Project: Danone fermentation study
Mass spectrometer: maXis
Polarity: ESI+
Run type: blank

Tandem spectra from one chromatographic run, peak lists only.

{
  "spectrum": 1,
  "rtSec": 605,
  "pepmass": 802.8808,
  "masses": [81.0322, 87.0417, 117.0916, 203.1306, 229.1414, 233.1711, 258.1714, 337.0990, 358.9375, 422.2770, 603.3976, 603.4432, 619.4147, 649.4062, 783.5526, 784.2098, 799.4894, 799.5547, 799.9096, 800.0237, 800.5483, 800.8844, 801.2103, 802.8812],
  "heights": [87, 111, 103, 86, 54, 57, 50, 77, 69, 50, 64, 63, 110, 63, 68, 52, 102, 64, 84, 52, 475, 292, 252, 999]
}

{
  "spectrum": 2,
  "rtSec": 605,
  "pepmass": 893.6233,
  "masses": [117.0904, 157.1204, 159.1344, 190.0442, 322.9326, 337.2364, 456.3052, 467.3349, 528.1956, 539.2534, 604.3232, 721.6335, 772.5414, 779.4266, 802.5289, 841.9147, 867.3458, 867.4888, 883.1255, 889.6185, 889.7433, 889.9016, 890.5106, 891.1379, 891.6215, 891.6556, 891.7263, 893.6191],
  "heights": [80, 43, 113, 46, 47, 47, 45, 55, 46, 76, 47, 46, 55, 49, 50, 61, 49, 45, 58, 95, 47, 50, 45, 117, 119, 162, 53, 999]
}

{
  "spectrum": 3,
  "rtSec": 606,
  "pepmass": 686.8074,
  "masses": [81.0310, 87.0427, 101.0966, 157.1218, 190.9022, 215.1495, 231.1632, 233.1765, 280.9395, 285.8569, 306.2019, 355.2215, 355.8816, 365.1404, 409.2684, 445.2777, 496.8328, 621.4276, 642.9724, 661.9692, 667.4341, 667.4769, 667.7877, 683.4463, 684.4703, 684.8031, 685.1483, 686.7998],
  "heights": [68, 67, 65, 105, 81, 67, 70, 131, 68, 68, 91, 78, 68, 62, 99, 67, 61, 88, 65, 75, 82, 116, 213, 114, 137, 147, 78, 999]
}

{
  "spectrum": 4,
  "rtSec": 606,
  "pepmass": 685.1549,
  "masses": [99.0822, 115.0747, 117.0917, 182.1362, 186.1240, 215.1615, 248.1598, 258.1625, 308.8374, 363.9828, 366.1419, 367.1405, 380.7616, 383.2751, 427.2501, 517.2915, 527.8710, 554.3776, 563.3772, 618.8501, 625.6042, 667.4542, 669.1365, 681.2234, 681.7061],
  "heights": [439, 544, 634, 260, 341, 260, 317, 569, 284, 357, 382, 487, 357, 496, 284, 260, 268, 293, 300, 349, 300, 999, 325, 260, 463]
}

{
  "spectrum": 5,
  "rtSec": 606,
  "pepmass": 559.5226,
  "masses": [82.9466, 190.8958, 195.1471, 224.0888, 226.9375, 227.0191, 233.1684, 242.2953, 255.0502, 261.1001, 261.1764, 287.0007, 337.1171, 358.7920, 364.6950, 387.1442, 411.2761, 493.0126, 515.3242, 516.3177, 550.5945, 556.3034, 556.3768, 557.3768, 557.4235, 557.5028, 557.8583, 559.5212],
  "heights": [36, 35, 48, 41, 32, 41, 31, 35, 48, 32, 31, 31, 74, 38, 35, 38, 51, 35, 45, 54, 51, 41, 67, 47, 74, 297, 38, 999]
}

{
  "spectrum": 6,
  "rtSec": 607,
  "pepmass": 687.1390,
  "masses": [81.0297, 87.0447, 99.0790, 115.9645, 117.0928, 175.1338, 186.1217, 214.9662, 217.0983, 233.1720, 244.1688, 267.1805, 313.1967, 325.1792, 363.9129, 366.1515, 379.2558, 409.2695, 525.3530, 667.4578, 667.7978, 678.4603, 684.4922, 684.8042, 684.9582, 685.1492, 685.4388, 687.1405],
  "heights": [67, 60, 50, 48, 46, 46, 44, 38, 43, 37, 54, 86, 34, 38, 50, 44, 52, 54, 44, 45, 67, 39, 116, 121, 48, 45, 546, 999]
}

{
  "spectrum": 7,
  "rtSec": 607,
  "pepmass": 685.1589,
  "masses": [82.0334, 87.0424, 117.0918, 215.1429, 244.1631, 247.8252, 248.1515, 302.2077, 331.2120, 338.1109, 349.9054, 363.9120, 681.4652, 683.4057, 683.4579, 683.5690, 685.1492],
  "heights": [426, 360, 999, 319, 336, 549, 319, 712, 352, 385, 303, 532, 475, 417, 573, 319, 835]
}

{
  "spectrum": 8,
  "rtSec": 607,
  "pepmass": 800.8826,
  "masses": [87.0447, 127.0756, 197.1154, 224.1676, 351.2309, 371.2385, 452.7976, 505.3421, 515.3318, 525.3524, 745.5152, 783.5236, 783.8662, 787.2057, 797.9144, 798.5500, 798.9041, 799.2375, 800.8829],
  "heights": [138, 120, 196, 129, 147, 117, 117, 114, 144, 162, 114, 147, 114, 144, 123, 123, 132, 268, 999]
}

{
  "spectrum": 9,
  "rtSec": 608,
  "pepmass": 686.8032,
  "masses": [81.0307, 87.0446, 117.0906, 175.1350, 185.1166, 215.1485, 233.1716, 244.1689, 247.8328, 264.9356, 267.1756, 291.2243, 306.2083, 337.1003, 344.9063, 389.2409, 408.7565, 447.2922, 621.4128, 667.4442, 667.8073, 668.1129, 677.4471, 683.4607, 684.4668, 684.8046, 685.1622, 686.8032],
  "heights": [44, 44, 69, 52, 39, 67, 63, 54, 43, 34, 40, 40, 44, 47, 39, 43, 36, 35, 42, 62, 47, 40, 42, 59, 35, 61, 157, 999]
}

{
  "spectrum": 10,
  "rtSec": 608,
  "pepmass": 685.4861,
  "masses": [81.0316, 87.0431, 99.0813, 117.0917, 175.1325, 186.1243, 233.1767, 244.1588, 247.8308, 248.1741, 291.2139, 325.2152, 329.1940, 337.1134, 369.2315, 383.2472, 389.2224, 409.2672, 447.2942, 607.4131, 621.4461, 655.4837, 679.8190, 683.4476],
  "heights": [574, 843, 400, 434, 851, 478, 999, 452, 686, 408, 634, 460, 417, 486, 460, 391, 374, 486, 591, 365, 443, 391, 617, 704]
}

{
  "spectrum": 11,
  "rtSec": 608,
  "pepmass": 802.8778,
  "masses": [87.0439, 99.0801, 203.1311, 215.1594, 257.1548, 261.1450, 313.2018, 429.2820, 467.3240, 603.4052, 737.5068, 783.5519, 798.8860, 799.4691, 799.5526, 799.9092, 800.0167, 800.5558, 800.8893, 801.1138, 801.2322, 802.8806],
  "heights": [219, 82, 78, 41, 47, 48, 54, 48, 52, 60, 43, 52, 67, 53, 135, 45, 46, 374, 261, 46, 356, 999]
}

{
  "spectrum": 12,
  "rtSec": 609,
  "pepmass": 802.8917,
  "masses": [81.0299, 87.0433, 117.0918, 175.1330, 203.1279, 229.1436, 233.1768, 255.1605, 315.2082, 402.9749, 416.2774, 452.7753, 533.3354, 640.4285, 721.0024, 777.5464, 786.8797, 799.5532, 799.9216, 800.0512, 800.3170, 800.5558, 800.6197, 800.8871, 801.0363, 801.0892, 801.2200, 802.8801],
  "heights": [38, 127, 56, 37, 60, 56, 71, 46, 52, 42, 39, 47, 37, 45, 40, 38, 42, 60, 52, 42, 62, 246, 36, 301, 44, 47, 385, 999]
}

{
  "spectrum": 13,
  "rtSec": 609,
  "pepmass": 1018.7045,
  "masses": [87.0448, 148.9845, 175.1324, 203.1271, 263.1697, 303.0260, 327.6971, 337.1167, 365.1354, 374.2457, 514.8705, 719.4991, 735.4893, 795.5566, 900.0846, 907.5798, 930.5996, 939.6486, 955.4398, 990.1666, 995.1838, 995.6740, 1014.6765, 1015.2155, 1015.7139, 1016.2183, 1016.7419, 1018.7080],
  "heights": [43, 40, 44, 26, 28, 29, 32, 26, 37, 26, 31, 26, 32, 26, 27, 28, 27, 32, 36, 34, 59, 37, 39, 181, 128, 226, 201, 999]
}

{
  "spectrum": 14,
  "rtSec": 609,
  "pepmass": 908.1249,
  "masses": [99.0802, 157.1208, 175.1205, 234.1070, 275.1753, 286.8757, 374.2511, 394.7698, 525.3657, 539.8585, 728.4891, 736.4990, 846.0125, 850.9378, 855.6057, 863.5490, 884.6060, 885.1461, 885.6223, 904.1353, 904.6411, 905.1438, 905.6395, 905.7186, 906.0604, 906.1482, 906.4443, 908.1187],
  "heights": [44, 44, 45, 50, 50, 74, 44, 51, 44, 43, 50, 50, 45, 45, 51, 50, 112, 43, 65, 61, 64, 233, 132, 94, 53, 260, 51, 999]
}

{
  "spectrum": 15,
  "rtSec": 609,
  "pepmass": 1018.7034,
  "masses": [87.0442, 117.0918, 175.1301, 205.0397, 215.1552, 271.1608, 313.2028, 331.2141, 341.2436, 365.1454, 564.3680, 851.5311, 852.5582, 930.5737, 972.2029, 989.6459, 990.2026, 994.6551, 1002.5977, 1008.2211, 1014.7765, 1015.0088, 1015.2118, 1015.7069, 1016.2167, 1016.6501, 1016.7342, 1018.7092],
  "heights": [160, 41, 37, 33, 42, 29, 47, 32, 32, 31, 30, 40, 29, 27, 30, 30, 40, 35, 28, 30, 36, 29, 227, 342, 327, 35, 198, 999]
}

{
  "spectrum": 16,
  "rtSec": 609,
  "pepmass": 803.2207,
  "masses": [87.0459, 99.0805, 117.0874, 175.1307, 195.1648, 200.1311, 331.2135, 380.2456, 441.3026, 447.2811, 447.9882, 545.3905, 737.5189, 759.4850, 765.5114, 795.5720, 799.2479, 799.5713, 799.6550, 800.5557, 800.8859, 801.0324, 801.1393, 801.2302, 801.3675, 801.5656, 801.6923, 803.2195],
  "heights": [96, 68, 48, 96, 45, 46, 49, 74, 46, 79, 48, 48, 58, 46, 54, 51, 57, 121, 49, 310, 239, 59, 48, 280, 53, 256, 69, 999]
}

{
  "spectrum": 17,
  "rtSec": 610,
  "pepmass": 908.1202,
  "masses": [99.0808, 115.0782, 157.1206, 229.1381, 260.0853, 264.1729, 337.0901, 337.1091, 459.2842, 469.3256, 473.9830, 528.2991, 638.0828, 727.2299, 805.5303, 861.2924, 863.5648, 884.6218, 885.1273, 885.6228, 893.5913, 898.2538, 903.7651, 904.1217, 905.1392, 905.6383, 906.1481, 908.1223],
  "heights": [152, 62, 68, 73, 66, 82, 73, 90, 60, 68, 68, 66, 71, 62, 86, 62, 129, 148, 161, 84, 107, 62, 71, 103, 261, 283, 144, 999]
}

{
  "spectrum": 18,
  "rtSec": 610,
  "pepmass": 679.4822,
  "masses": [158.9631, 175.1315, 215.1473, 273.1861, 312.8455, 313.2028, 337.1051, 338.1086, 343.2203, 360.2502, 365.0916, 365.1365, 366.1406, 367.1378, 429.2910, 496.3360, 505.3305, 631.4003, 649.4049, 675.9626, 676.1190, 676.4485, 676.7830, 676.9617, 677.1161, 677.4089, 677.7902, 679.4833],
  "heights": [26, 50, 43, 38, 26, 26, 551, 43, 26, 35, 76, 999, 203, 39, 28, 29, 36, 27, 29, 27, 34, 58, 78, 51, 49, 245, 29, 51]
}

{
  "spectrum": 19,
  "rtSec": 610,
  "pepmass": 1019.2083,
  "masses": [87.0432, 117.0899, 175.1303, 215.1414, 316.2105, 341.1918, 563.3824, 655.1147, 796.5557, 808.3729, 846.9367, 860.2539, 893.6118, 979.3381, 994.6954, 995.1865, 995.6991, 1014.7617, 1015.1984, 1015.7207, 1016.2077, 1016.7250, 1017.1108, 1017.2353, 1017.4734, 1017.5415, 1017.6932, 1019.2087],
  "heights": [24, 38, 36, 25, 46, 27, 21, 21, 27, 25, 22, 22, 26, 26, 64, 33, 55, 23, 128, 189, 182, 183, 25, 124, 30, 23, 790, 999]
}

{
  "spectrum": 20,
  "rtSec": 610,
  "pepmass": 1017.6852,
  "masses": [81.0287, 87.0421, 99.0829, 101.0958, 115.0738, 175.1330, 313.1998, 315.1726, 337.1040, 371.2458, 445.2901, 447.2999, 488.3508, 505.3316, 515.3187, 563.3644, 793.5342, 795.5530, 852.5309, 931.1213, 994.6859, 995.1766, 1013.2418, 1014.2482, 1015.1141, 1015.2082, 1015.7304, 1017.6800],
  "heights": [54, 89, 37, 40, 42, 48, 30, 31, 41, 40, 29, 32, 37, 43, 32, 51, 35, 31, 31, 41, 62, 95, 36, 37, 33, 154, 183, 999]
}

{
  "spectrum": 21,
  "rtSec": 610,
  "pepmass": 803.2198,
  "masses": [87.0449, 99.0807, 101.0986, 115.0744, 117.0895, 157.1180, 175.1313, 200.1199, 226.9517, 229.1432, 233.1733, 273.1878, 337.1100, 371.2490, 612.4079, 701.4553, 778.1517, 783.8737, 784.1997, 789.2161, 799.5643, 799.9382, 800.5469, 800.8840, 800.9887, 801.2340, 801.5636, 803.2217],
  "heights": [109, 36, 40, 40, 68, 47, 55, 44, 45, 36, 47, 61, 69, 36, 36, 38, 45, 102, 40, 40, 56, 55, 199, 187, 40, 233, 142, 999]
}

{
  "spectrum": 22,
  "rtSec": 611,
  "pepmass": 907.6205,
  "masses": [115.0810, 124.0872, 157.1207, 175.1277, 215.1526, 380.9975, 381.9590, 424.9619, 462.7939, 467.3070, 687.7986, 721.4906, 863.5896, 864.5617, 868.0987, 874.8394, 885.1003, 885.6128, 889.9918, 903.6280, 903.7216, 904.2863, 904.6233, 904.7390, 904.8596, 905.1377, 905.6364, 907.6140],
  "heights": [49, 32, 34, 45, 33, 32, 32, 35, 41, 35, 34, 32, 62, 47, 32, 48, 58, 41, 33, 87, 42, 35, 91, 33, 43, 118, 257, 999]
}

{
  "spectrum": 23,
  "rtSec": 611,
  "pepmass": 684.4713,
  "masses": [81.0304, 87.0431, 115.0740, 117.0905, 157.1248, 175.1329, 244.1626, 258.1607, 267.1766, 267.8482, 287.1783, 295.8618, 325.2195, 339.1123, 365.1299, 366.1420, 367.1422, 438.2840, 441.3052, 447.2942, 496.8343, 505.3348, 661.4580, 664.4602, 679.4651, 684.4790],
  "heights": [624, 999, 355, 725, 336, 624, 384, 327, 408, 389, 346, 346, 466, 346, 432, 317, 351, 485, 447, 365, 370, 351, 322, 428, 567, 793]
}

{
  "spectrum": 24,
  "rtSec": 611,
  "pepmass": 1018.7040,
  "masses": [87.0436, 88.0477, 175.1347, 203.1250, 204.1288, 255.1570, 291.2138, 337.1001, 359.2082, 365.1310, 417.2485, 621.4204, 679.4650, 795.5335, 939.9705, 994.6963, 995.1807, 995.6693, 1014.7113, 1014.7562, 1015.1152, 1015.2134, 1015.7131, 1016.1252, 1016.2159, 1016.7385, 1017.0427, 1018.7050],
  "heights": [43, 23, 28, 29, 17, 19, 17, 40, 22, 18, 30, 29, 20, 17, 18, 37, 75, 24, 22, 33, 25, 164, 265, 26, 198, 219, 20, 999]
}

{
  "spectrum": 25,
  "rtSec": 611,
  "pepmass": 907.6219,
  "masses": [100.0817, 140.0786, 233.1730, 273.1910, 318.1982, 337.1032, 429.2504, 429.2835, 467.3227, 505.7635, 690.1820, 725.8140, 808.8162, 842.3492, 855.5930, 861.2876, 863.5829, 884.6179, 885.0787, 885.6219, 886.1066, 903.1141, 903.6332, 904.6296, 905.0340, 905.1446, 905.6569, 907.6187],
  "heights": [43, 54, 70, 42, 50, 38, 38, 43, 38, 40, 40, 45, 47, 52, 43, 40, 58, 83, 40, 98, 42, 78, 121, 77, 45, 235, 325, 999]
}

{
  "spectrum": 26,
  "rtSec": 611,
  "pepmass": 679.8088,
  "masses": [87.0444, 99.0811, 117.0923, 175.1343, 248.1646, 255.1531, 267.1786, 314.2080, 337.1044, 338.1050, 365.1373, 366.1406, 367.1462, 389.2480, 400.2626, 409.2704, 438.2833, 447.3046, 467.3130, 561.3679, 604.4322, 631.4005, 632.4051, 632.4316, 675.9548, 676.4616, 676.7796, 677.4059],
  "heights": [72, 28, 67, 37, 27, 24, 32, 27, 436, 77, 999, 239, 40, 39, 23, 28, 30, 41, 41, 23, 27, 31, 33, 28, 40, 55, 45, 344]
}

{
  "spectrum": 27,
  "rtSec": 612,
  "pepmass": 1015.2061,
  "masses": [87.0436, 99.0812, 117.0900, 175.1317, 253.1749, 302.2130, 341.1906, 429.2815, 447.2927, 505.3353, 596.3743, 795.5526, 844.0514, 908.1624, 911.6223, 918.2601, 923.0593, 932.1533, 959.3485, 966.1778, 988.1422, 989.1934, 994.6777, 995.1820, 995.6850, 1012.7347, 1013.2381, 1015.2153],
  "heights": [543, 172, 153, 89, 87, 139, 101, 115, 115, 89, 85, 120, 99, 108, 113, 92, 89, 103, 99, 162, 92, 96, 183, 301, 183, 134, 221, 999]
}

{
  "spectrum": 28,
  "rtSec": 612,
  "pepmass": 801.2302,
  "masses": [87.0446, 115.0762, 175.1355, 233.1782, 267.1765, 337.1079, 371.2350, 417.2628, 524.8519, 526.3616, 563.3853, 583.3974, 591.3652, 787.8747, 796.2200, 798.0313, 798.5087, 798.8182, 798.8950, 799.2371, 799.5521, 801.2233],
  "heights": [677, 275, 279, 289, 298, 327, 260, 199, 194, 204, 251, 223, 199, 232, 237, 246, 218, 199, 251, 355, 369, 999]
}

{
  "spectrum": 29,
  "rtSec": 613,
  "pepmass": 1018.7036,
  "masses": [87.0442, 175.1330, 203.1305, 204.1320, 244.1703, 331.2231, 337.1020, 389.2679, 429.2870, 487.3315, 533.3344, 679.4652, 931.1223, 967.1729, 994.6150, 994.6766, 995.1981, 996.1915, 1005.2482, 1006.7325, 1015.2125, 1015.7147, 1015.9389, 1016.2150, 1016.4395, 1016.7253, 1017.1085, 1018.7037],
  "heights": [79, 22, 25, 13, 14, 26, 18, 15, 16, 16, 14, 13, 16, 13, 18, 48, 50, 17, 12, 12, 112, 149, 13, 187, 15, 86, 18, 999]
}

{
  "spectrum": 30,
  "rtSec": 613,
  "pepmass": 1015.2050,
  "masses": [87.0440, 117.0892, 157.1209, 167.0692, 227.1364, 255.1570, 261.1711, 447.2906, 505.3622, 515.3388, 530.3508, 561.3559, 621.4368, 707.4508, 737.5045, 738.5222, 795.5438, 823.5365, 853.5860, 945.1637, 969.6628, 994.6779, 995.1792, 995.6897, 996.1947, 1011.6569, 1013.2325, 1015.2148],
  "heights": [793, 203, 183, 112, 117, 140, 143, 240, 126, 149, 140, 160, 115, 112, 137, 135, 166, 115, 132, 109, 209, 524, 338, 375, 240, 109, 183, 999]
}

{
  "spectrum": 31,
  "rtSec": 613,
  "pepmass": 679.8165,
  "masses": [81.0323, 87.0450, 99.0804, 115.0770, 117.0945, 157.1231, 175.1333, 233.1740, 273.1844, 302.2084, 313.2010, 337.1044, 338.1061, 365.1370, 366.1384, 439.2032, 447.2896, 467.2950, 476.3377, 505.3392, 525.8436, 551.3301, 621.4285, 631.4119, 663.4537, 676.4556, 676.7952, 677.4092],
  "heights": [63, 82, 48, 37, 33, 47, 70, 42, 33, 46, 51, 404, 76, 999, 160, 39, 75, 74, 35, 66, 46, 33, 45, 37, 33, 32, 65, 323]
}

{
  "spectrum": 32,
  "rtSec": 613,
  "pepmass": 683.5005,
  "masses": [81.0321, 87.0440, 99.0794, 117.0921, 175.1340, 200.1228, 229.1399, 233.1763, 247.8300, 313.2023, 331.2122, 337.1090, 338.1133, 365.1385, 366.1425, 367.1430, 380.2468, 389.2537, 409.2759, 438.2913, 447.2927, 467.3143, 621.4218, 663.4469, 679.4694, 680.4702, 680.7119, 680.9656],
  "heights": [393, 470, 238, 999, 257, 344, 235, 390, 306, 310, 235, 558, 407, 635, 941, 238, 325, 386, 342, 289, 415, 420, 238, 255, 439, 475, 412, 330]
}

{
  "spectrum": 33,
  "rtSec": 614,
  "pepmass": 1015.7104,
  "masses": [87.0449, 101.0944, 117.0917, 175.1350, 203.1303, 233.1755, 255.1604, 261.1696, 291.2168, 447.2881, 563.3719, 737.5107, 795.5424, 796.5447, 853.5892, 891.0200, 966.1558, 994.6747, 995.1870, 995.6921, 996.1977, 1012.7097, 1012.7368, 1013.2063, 1013.4533, 1013.7114, 1013.8042, 1015.7142],
  "heights": [484, 68, 122, 86, 112, 274, 97, 158, 84, 73, 76, 114, 116, 89, 74, 79, 73, 172, 394, 210, 114, 137, 129, 111, 97, 78, 96, 999]
}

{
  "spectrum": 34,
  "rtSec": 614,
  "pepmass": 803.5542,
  "masses": [87.0452, 99.0808, 117.0890, 144.1189, 157.1187, 186.1237, 203.1318, 258.1675, 273.1881, 316.2091, 325.2173, 363.9084, 402.9437, 438.2869, 679.4603, 735.4846, 783.8776, 787.2072, 795.5555, 796.5529, 800.5348, 800.5786, 800.8844, 801.2327, 801.5815, 801.8083, 801.9061, 803.5520],
  "heights": [83, 78, 75, 81, 106, 103, 87, 75, 63, 65, 72, 95, 73, 99, 78, 66, 72, 77, 67, 73, 114, 112, 397, 324, 304, 95, 176, 999]
}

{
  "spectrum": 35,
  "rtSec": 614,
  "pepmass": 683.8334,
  "masses": [81.0315, 87.0445, 117.0912, 175.1338, 186.1215, 244.1666, 247.8331, 267.1814, 286.8595, 337.1053, 351.2255, 365.1375, 366.1387, 389.2528, 439.2021, 447.2994, 495.2750, 496.3388, 505.3405, 551.3328, 552.3282, 621.4298, 663.4503, 664.4567, 679.4780, 680.4643, 680.7217, 681.4811],
  "heights": [373, 999, 516, 402, 516, 333, 480, 369, 259, 409, 257, 784, 838, 413, 257, 429, 320, 270, 550, 512, 358, 362, 619, 541, 306, 416, 286, 300]
}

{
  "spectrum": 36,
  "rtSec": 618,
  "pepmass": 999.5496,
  "masses": [337.1043, 338.1074, 339.1063, 685.4343, 686.4434, 687.4429, 996.6836],
  "heights": [999, 174, 38, 136, 101, 31, 20]
}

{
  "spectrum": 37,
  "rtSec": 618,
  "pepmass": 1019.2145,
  "masses": [87.0429, 117.0925, 200.1238, 203.1285, 215.1633, 226.1177, 563.3738, 679.4534, 685.4346, 737.5137, 795.5536, 796.5581, 853.5831, 854.6002, 967.1619, 994.6672, 995.1716, 995.6971, 1011.1190, 1015.2029, 1015.7056, 1016.1273, 1016.2196, 1016.7314, 1017.1211, 1017.2413, 1017.6858, 1019.2088],
  "heights": [27, 14, 16, 10, 14, 10, 20, 27, 22, 12, 14, 12, 28, 10, 10, 34, 22, 17, 12, 90, 121, 14, 167, 138, 18, 92, 400, 999]
}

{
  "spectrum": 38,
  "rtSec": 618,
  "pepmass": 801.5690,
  "masses": [101.0961, 117.0910, 226.9471, 233.1753, 244.1685, 337.2425, 363.9142, 364.2519, 467.8090, 496.3287, 496.8314, 583.8854, 621.4166, 670.4493, 737.5032, 766.5101, 795.5566, 796.5644, 797.5042, 798.4532, 799.5255, 801.5749],
  "heights": [140, 143, 146, 154, 176, 149, 143, 223, 146, 182, 132, 168, 149, 198, 234, 143, 165, 140, 160, 143, 173, 999]
}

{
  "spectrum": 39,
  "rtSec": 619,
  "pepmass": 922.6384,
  "masses": [206.1415, 215.1608, 226.9494, 261.1107, 261.1286, 287.1933, 337.1047, 365.1386, 371.2393, 565.9666, 685.4433, 686.4448, 686.7963, 687.0814, 843.5748, 857.7453, 899.9761, 918.2913, 918.4909, 918.6193, 918.9636, 919.3070, 919.6408, 919.9829, 920.1732, 920.5782, 920.6710, 922.6408],
  "heights": [122, 71, 90, 92, 126, 73, 73, 76, 86, 82, 231, 88, 71, 82, 128, 86, 71, 92, 71, 113, 413, 267, 413, 237, 143, 84, 222, 999]
}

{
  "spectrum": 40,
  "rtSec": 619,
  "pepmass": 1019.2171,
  "masses": [87.0428, 117.0906, 175.1315, 186.1236, 337.0964, 445.2788, 447.2870, 679.4573, 680.4495, 737.5026, 795.5441, 853.5948, 939.6310, 989.6752, 994.6696, 995.1705, 995.6807, 1015.2092, 1015.7058, 1016.2218, 1016.7311, 1017.1438, 1017.2272, 1017.3220, 1017.3752, 1017.4892, 1017.6876, 1019.2072],
  "heights": [43, 18, 22, 19, 17, 18, 17, 31, 18, 20, 20, 19, 16, 20, 29, 25, 16, 49, 90, 122, 112, 17, 84, 24, 20, 26, 320, 999]
}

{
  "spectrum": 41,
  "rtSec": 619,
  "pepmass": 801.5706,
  "masses": [81.0287, 87.0432, 157.1235, 175.1334, 197.1157, 247.8259, 337.1047, 402.9448, 409.7602, 447.2930, 467.3101, 467.8127, 487.3190, 505.3347, 525.3428, 554.3771, 564.3734, 621.4213, 679.4481, 686.8160, 728.9739, 737.4957, 795.5530, 797.5684, 798.0402, 798.8593, 801.5735],
  "heights": [165, 311, 218, 249, 196, 205, 171, 168, 162, 180, 162, 162, 180, 180, 420, 209, 314, 240, 252, 187, 174, 283, 268, 240, 165, 230, 999]
}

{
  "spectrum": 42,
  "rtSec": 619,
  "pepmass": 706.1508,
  "masses": [115.0739, 129.1089, 214.0824, 215.1488, 271.1511, 285.8591, 305.1935, 327.0710, 337.1027, 354.2333, 365.1347, 366.1404, 367.1440, 408.2355, 475.3004, 519.3903, 577.3068, 639.0284, 670.4573, 686.4343, 686.8103, 687.1375, 687.4722, 687.7993, 698.3126, 704.1589, 704.4727, 706.1454],
  "heights": [49, 37, 39, 35, 50, 67, 43, 56, 79, 74, 999, 167, 47, 37, 38, 50, 40, 37, 65, 42, 189, 195, 128, 70, 37, 89, 180, 343]
}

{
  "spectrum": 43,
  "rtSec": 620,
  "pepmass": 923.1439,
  "masses": [87.0418, 117.0917, 216.1791, 337.1103, 371.2343, 469.3022, 487.3247, 685.4344, 686.5187, 790.7846, 803.2411, 843.5581, 851.5656, 892.4016, 899.6270, 917.9885, 918.6548, 918.9700, 919.2913, 919.3224, 919.6312, 919.9732, 920.1741, 920.3057, 920.6513, 921.1683, 921.6144, 923.1425],
  "heights": [125, 109, 95, 201, 103, 87, 87, 215, 84, 87, 87, 101, 95, 84, 128, 90, 95, 237, 370, 424, 316, 297, 264, 120, 201, 283, 400, 999]
}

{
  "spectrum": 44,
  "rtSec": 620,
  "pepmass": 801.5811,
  "masses": [87.0438, 117.0900, 166.1313, 175.1297, 380.2501, 417.2409, 438.2870, 525.3492, 554.3750, 612.4115, 613.9260, 621.4210, 737.5028, 795.5359, 796.5532, 797.5297, 798.0264, 798.5597, 798.8930, 799.5615, 799.9235],
  "heights": [864, 468, 558, 630, 450, 495, 657, 657, 522, 486, 558, 729, 900, 954, 999, 531, 468, 774, 459, 711, 819]
}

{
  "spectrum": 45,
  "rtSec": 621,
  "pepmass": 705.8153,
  "masses": [81.0314, 87.0446, 117.0918, 158.9625, 175.1308, 186.1243, 233.1746, 247.1522, 247.8353, 248.1831, 314.1957, 337.1043, 365.1360, 366.1416, 368.9864, 371.0172, 389.2505, 405.0310, 582.9042, 661.9315, 686.8000, 687.1337, 687.4706, 702.4810, 703.5111, 703.8193, 704.1546, 705.8070],
  "heights": [54, 38, 72, 52, 60, 50, 57, 38, 45, 34, 44, 57, 999, 147, 33, 46, 50, 33, 36, 45, 113, 94, 90, 64, 44, 81, 104, 506]
}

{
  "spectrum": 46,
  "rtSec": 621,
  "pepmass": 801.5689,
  "masses": [87.0426, 117.0891, 215.1530, 226.9472, 233.1713, 273.1918, 313.1960, 344.9066, 409.2802, 438.7855, 447.2899, 467.3090, 496.3326, 506.3383, 525.3513, 563.3800, 699.9809, 737.5026, 738.4967, 757.0206, 795.5535, 797.5535, 798.5537, 799.9169, 800.0417, 801.5760],
  "heights": [311, 384, 199, 321, 225, 433, 232, 245, 212, 208, 195, 344, 298, 258, 215, 265, 232, 453, 189, 251, 404, 228, 172, 275, 212, 999]
}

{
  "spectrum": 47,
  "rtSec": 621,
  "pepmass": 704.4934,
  "masses": [81.0294, 87.0426, 101.0967, 117.0907, 200.1173, 226.9518, 233.1732, 248.1691, 256.1846, 273.2015, 331.2609, 337.1008, 363.9059, 365.1377, 366.1370, 423.2936, 607.4053, 637.0167, 651.4425, 685.4738, 686.8016, 687.1342, 692.5099, 699.1728, 700.3539, 701.9503, 702.0036, 702.4935],
  "heights": [199, 201, 88, 77, 62, 81, 66, 82, 66, 105, 66, 99, 71, 999, 255, 64, 64, 66, 79, 84, 124, 216, 77, 86, 75, 82, 172, 120]
}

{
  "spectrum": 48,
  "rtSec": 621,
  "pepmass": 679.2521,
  "masses": [81.0311, 117.0909, 175.1322, 186.1230, 228.8152, 247.8283, 273.1833, 305.8727, 325.2230, 337.1050, 338.1083, 365.0950, 365.1349, 366.1368, 383.1384, 389.2470, 438.2937, 439.1974, 447.3007, 495.2684, 496.2755, 525.3530, 551.3259, 607.3875, 663.4559, 664.4606, 676.4462, 677.4070],
  "heights": [57, 88, 82, 44, 34, 77, 51, 66, 51, 484, 89, 97, 999, 200, 42, 48, 59, 63, 37, 47, 50, 37, 71, 81, 138, 60, 34, 303]
}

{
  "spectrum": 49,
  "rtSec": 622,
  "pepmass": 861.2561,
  "masses": [175.1341, 369.2741, 476.3254, 496.2604, 496.3365, 497.1070, 533.8981, 554.8766, 686.8047, 783.9496, 802.5431, 802.8805, 802.9961, 803.2188, 803.5616, 803.9008, 817.5759, 832.2842, 840.7115, 854.6066, 857.5589, 857.6733, 857.9763, 858.0914, 858.5802, 859.2672, 859.6190, 861.2634],
  "heights": [45, 43, 38, 37, 51, 54, 41, 38, 55, 38, 42, 87, 37, 149, 78, 110, 39, 64, 36, 64, 35, 71, 38, 48, 87, 226, 193, 999]
}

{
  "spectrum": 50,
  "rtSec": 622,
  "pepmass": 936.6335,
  "masses": [87.0351, 158.9651, 199.1266, 276.9804, 295.1456, 304.1648, 454.8411, 473.2890, 567.8666, 599.4529, 687.1489, 860.9361, 872.9955, 880.6061, 903.6272, 913.6251, 914.1340, 920.3098, 932.1409, 932.6407, 932.7689, 933.1406, 933.7233, 933.9804, 934.1635, 934.6692, 935.0750, 936.6407],
  "heights": [78, 68, 61, 57, 76, 68, 82, 68, 59, 78, 78, 72, 68, 115, 57, 90, 154, 63, 137, 156, 80, 131, 57, 68, 268, 352, 115, 999]
}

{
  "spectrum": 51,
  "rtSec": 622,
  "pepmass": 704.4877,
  "masses": [87.0435, 117.0905, 186.1229, 200.1306, 233.1840, 258.1794, 297.2033, 316.2020, 365.1346, 366.1410, 371.2496, 409.2685, 560.3176, 582.8798, 668.3381, 686.8045, 687.4943, 692.1690, 702.4850, 704.4776],
  "heights": [118, 95, 152, 78, 116, 73, 70, 96, 999, 215, 91, 80, 72, 90, 75, 132, 72, 85, 80, 354]
}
